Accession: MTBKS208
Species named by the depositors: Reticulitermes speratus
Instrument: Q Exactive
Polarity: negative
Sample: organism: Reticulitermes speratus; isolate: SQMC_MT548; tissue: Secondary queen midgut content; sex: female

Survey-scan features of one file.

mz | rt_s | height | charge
546.8034 | 154 | 4.0e4 | -
401.8817 | 154 | 3.5e4 | -
408.8805 | 154 | 3.2e4 | -
440.8882 | 154 | 3.0e4 | -
503.8044 | 154 | 3.0e4 | -
575.7856 | 154 | 2.8e4 | -
427.8583 | 154 | 2.8e4 | -
480.9892 | 154 | 2.7e4 | -
482.8381 | 154 | 2.5e4 | -
348.9278 | 154 | 1.9e4 | -
317.9174 | 154 | 1.8e4 | -
275.8794 | 156 | 3.5e4 | -
523.7735 | 156 | 3.4e4 | -
229.8738 | 156 | 3.4e4 | -
488.8074 | 156 | 2.9e4 | -
489.8277 | 156 | 2.6e4 | -
338.8743 | 156 | 2.5e4 | -
550.7979 | 158 | 3.5e4 | -
376.9226 | 158 | 3.2e4 | -
453.8573 | 158 | 2.7e4 | -
501.8582 | 158 | 2.4e4 | -
521.8443 | 158 | 2.4e4 | -
321.9043 | 158 | 1.6e4 | -
298.9841 | 158 | 1.5e4 | -
236.0772 | 160 | 3.2e4 | -
290.0207 | 160 | 2.0e4 | -
427.8840 | 160 | 1.9e4 | -
374.8461 | 160 | 1.9e4 | -
356.8303 | 163 | 3.3e4 | -
306.0763 | 163 | 3.1e4 | -
241.0115 | 163 | 2.6e4 | -
475.8484 | 163 | 2.3e4 | -
431.8788 | 163 | 2.3e4 | -
261.0672 | 163 | 2.3e4 | -
471.8304 | 163 | 2.2e4 | -
459.8741 | 165 | 3.9e4 | -
459.8367 | 165 | 2.0e4 | -
316.9476 | 165 | 1.9e4 | -
251.1481 | 165 | 1.4e4 | -
277.8766 | 165 | 1.3e4 | -
521.8123 | 167 | 3.6e4 | -
270.0312 | 167 | 2.5e4 | -
337.9163 | 169 | 3.8e4 | -
455.8629 | 169 | 3.3e4 | -
258.1821 | 169 | 2.2e4 | -
232.1298 | 169 | 1.6e4 | -
360.8810 | 170 | 2.4e4 | -
447.1339 | 170 | 2.2e4 | -
532.9237 | 170 | 1.6e4 | -
260.9829 | 170 | 1.5e4 | -
393.8926 | 170 | 1.3e4 | -
376.8905 | 172 | 3.9e4 | -
307.9371 | 172 | 1.5e4 | -
297.9590 | 172 | 1.3e4 | -
494.7898 | 174 | 4.0e4 | -
408.8600 | 174 | 3.6e4 | -
380.8651 | 174 | 2.9e4 | -
453.8206 | 174 | 2.8e4 | -
383.9819 | 174 | 2.8e4 | -
520.7764 | 174 | 2.6e4 | -
485.8393 | 174 | 2.6e4 | -
459.8043 | 174 | 2.4e4 | -
253.9869 | 174 | 2.4e4 | -
455.7862 | 174 | 2.3e4 | -
463.8154 | 174 | 1.9e4 | -
468.8162 | 174 | 1.8e4 | -
371.8492 | 174 | 1.8e4 | -
414.8504 | 174 | 1.3e4 | -
309.9207 | 177 | 3.4e4 | -
428.8260 | 177 | 3.0e4 | -
475.8084 | 177 | 2.9e4 | -
280.9827 | 177 | 1.9e4 | -
388.8936 | 177 | 1.4e4 | -
306.9444 | 177 | 1.3e4 | -
469.8651 | 179 | 3.4e4 | -
409.8799 | 179 | 1.5e4 | -
242.1506 | 179 | 1.4e4 | -
439.8354 | 179 | 1.3e4 | -
276.9068 | 179 | 1.3e4 | -
445.8307 | 181 | 1.8e4 | -
476.8287 | 181 | 1.5e4 | -
246.1457 | 181 | 1.3e4 | -
342.1175 | 181 | 1.3e4 | -
276.9951 | 183 | 1.9e4 | -
353.8542 | 183 | 1.7e4 | -
537.2037 | 185 | 1.9e4 | -
380.8993 | 185 | 1.6e4 | -
254.9394 | 185 | 1.3e4 | -
332.9212 | 185 | 1.3e4 | -
342.8966 | 185 | 1.3e4 | -
342.9471 | 186 | 3.5e4 | -
439.8876 | 186 | 2.6e4 | -
402.9259 | 186 | 2.3e4 | -
426.9075 | 186 | 1.4e4 | -
346.9241 | 186 | 1.3e4 | -
307.8901 | 187 | 1.6e4 | -
389.9077 | 189 | 1.4e4 | -
364.8759 | 189 | 1.4e4 | -
368.9148 | 189 | 1.4e4 | -
338.9158 | 191 | 3.9e4 | -
414.8775 | 191 | 3.9e4 | -
350.9125 | 191 | 3.8e4 | -
566.7706 | 191 | 3.6e4 | -
236.9999 | 191 | 3.3e4 | -
334.8794 | 191 | 2.8e4 | -
245.9704 | 191 | 2.4e4 | -
573.7883 | 191 | 2.3e4 | -
342.8244 | 191 | 2.3e4 | -
476.8475 | 191 | 2.2e4 | -
505.8284 | 191 | 2.2e4 | -
276.9068 | 191 | 2.0e4 | -
310.8571 | 191 | 2.0e4 | -
300.9617 | 191 | 1.7e4 | -
323.9100 | 191 | 1.6e4 | -
373.8481 | 191 | 1.3e4 | -
231.8708 | 193 | 1.8e4 | -
374.8460 | 193 | 1.6e4 | -
437.8466 | 193 | 1.6e4 | -
601.7912 | 196 | 1.6e4 | -
630.0305 | 196 | 1.5e4 | -
306.9446 | 196 | 1.4e4 | -
411.8380 | 197 | 1.4e4 | -
273.1569 | 199 | 2.3e4 | -
444.9103 | 199 | 1.7e4 | -
426.9080 | 199 | 1.4e4 | -
457.8791 | 201 | 1.7e4 | -
402.9386 | 201 | 1.7e4 | -
238.9566 | 202 | 3.7e4 | -
320.9066 | 202 | 1.4e4 | -
330.0021 | 202 | 1.3e4 | -
556.8143 | 204 | 1.5e4 | -
299.8820 | 204 | 1.5e4 | -
430.8847 | 204 | 1.4e4 | -
488.8773 | 204 | 1.3e4 | -
221.9878 | 206 | 2.3e4 | -
485.8388 | 206 | 2.1e4 | -
496.7880 | 206 | 1.5e4 | -
607.0764 | 207 | 2.6e4 | -
500.7832 | 207 | 1.6e4 | -
317.9654 | 207 | 1.3e4 | -
257.9592 | 209 | 4.0e4 | -
326.8297 | 209 | 3.9e4 | -
382.8849 | 209 | 3.2e4 | -
386.8808 | 209 | 2.6e4 | -
296.9131 | 209 | 2.4e4 | -
318.8940 | 209 | 2.2e4 | -
542.8201 | 209 | 1.9e4 | -
573.7879 | 209 | 1.9e4 | -
426.8327 | 209 | 1.8e4 | -
332.8693 | 209 | 1.8e4 | -
239.1285 | 209 | 1.7e4 | -
447.8646 | 209 | 1.5e4 | -
377.9077 | 209 | 1.4e4 | -
253.9868 | 209 | 1.4e4 | -
536.8044 | 209 | 1.3e4 | -
262.0147 | 211 | 2.7e4 | -
371.8488 | 211 | 2.1e4 | -
295.9150 | 211 | 1.8e4 | -
492.8037 | 211 | 1.7e4 | -
345.8929 | 211 | 1.7e4 | -
393.1006 | 211 | 1.6e4 | -
478.8161 | 211 | 1.6e4 | -
353.8638 | 211 | 1.6e4 | -
658.9846 | 211 | 1.5e4 | -
237.9298 | 211 | 1.5e4 | -
254.9261 | 211 | 1.3e4 | -
438.0976 | 213 | 3.5e4 | -
340.8543 | 213 | 2.6e4 | -
441.8354 | 213 | 1.9e4 | -
296.9974 | 213 | 1.6e4 | -
414.9117 | 213 | 1.3e4 | -
383.8799 | 216 | 2.1e4 | -
393.8925 | 217 | 1.9e4 | -
348.9545 | 217 | 1.3e4 | -
471.8293 | 219 | 2.2e4 | -
321.9047 | 219 | 2.0e4 | -
289.9362 | 219 | 1.9e4 | -
380.8996 | 219 | 1.5e4 | -
452.8457 | 219 | 1.5e4 | -
508.8741 | 219 | 1.3e4 | -
375.8775 | 221 | 2.3e4 | -
343.1242 | 221 | 1.3e4 | -
518.8309 | 223 | 1.9e4 | -
575.7860 | 223 | 1.4e4 | -
342.8540 | 225 | 2.0e4 | -
318.9065 | 225 | 1.9e4 | -
348.8915 | 225 | 1.5e4 | -
463.8156 | 225 | 1.3e4 | -
373.8476 | 225 | 1.3e4 | -
424.8671 | 226 | 3.6e4 | -
453.7862 | 226 | 3.0e4 | -
406.8458 | 226 | 2.9e4 | -
385.8337 | 226 | 2.8e4 | -
396.8374 | 226 | 2.6e4 | -
380.8651 | 226 | 1.8e4 | -
430.9212 | 226 | 1.4e4 | -
245.9704 | 226 | 1.4e4 | -
277.8765 | 226 | 1.3e4 | -
232.1298 | 226 | 1.3e4 | -
425.8628 | 228 | 2.4e4 | -
